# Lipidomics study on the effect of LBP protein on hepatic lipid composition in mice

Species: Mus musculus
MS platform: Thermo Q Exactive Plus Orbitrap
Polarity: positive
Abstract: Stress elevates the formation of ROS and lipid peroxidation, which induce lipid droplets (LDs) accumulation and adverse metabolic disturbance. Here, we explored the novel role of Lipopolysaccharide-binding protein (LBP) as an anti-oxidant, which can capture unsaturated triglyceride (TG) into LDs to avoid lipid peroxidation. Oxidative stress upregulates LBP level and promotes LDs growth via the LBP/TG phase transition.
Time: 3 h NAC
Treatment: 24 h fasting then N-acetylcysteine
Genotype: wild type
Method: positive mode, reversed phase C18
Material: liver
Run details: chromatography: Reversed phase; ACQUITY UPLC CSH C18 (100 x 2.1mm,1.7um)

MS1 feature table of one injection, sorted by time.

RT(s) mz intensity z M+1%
56 239.224 7.2e5 - -
57 210.133 2.9e6 - -
57 400.156 1.4e6 - -
57 559.149 1.2e6 - -
57 268.103 6.3e5 - -
58 291.069 5.6e6 1 11
58 229.154 3.7e6 1 13
58 427.107 1.6e6 - -
58 249.155 1.6e6 - -
58 248.149 1.2e6 - -
58 269.087 1.2e6 1 14
58 531.309 1.1e6 1 31
58 295.065 1.1e6 - -
58 388.253 6.3e5 - -
58 263.145 6.1e5 - -
58 432.279 5.6e5 1 14
58 282.119 4.6e5 - -
58 514.282 4.4e5 1 31
58 476.305 4.1e5 - -
60 533.324 9.0e6 1 28
60 307.043 7.5e6 1 11
60 204.123 4.8e6 1 9
60 232.115 3.1e6 1 9
60 516.298 2.3e6 1 28
60 480.277 2.1e6 1 27
60 498.287 2.0e6 1 29
60 462.266 1.3e6 1 34
60 246.170 9.0e5 1 11
60 422.138 7.6e5 - -
60 641.313 7.2e5 1 29
60 232.154 6.7e5 - -
60 304.211 5.8e5 - -
60 240.053 4.8e5 - -
60 344.227 4.6e5 - -
60 261.130 4.4e5 - -
60 352.231 4.1e5 - -
60 217.104 4.1e5 - -
60 218.138 3.9e5 - -
61 213.159 4.5e6 1 13
61 538.280 1.5e6 1 30
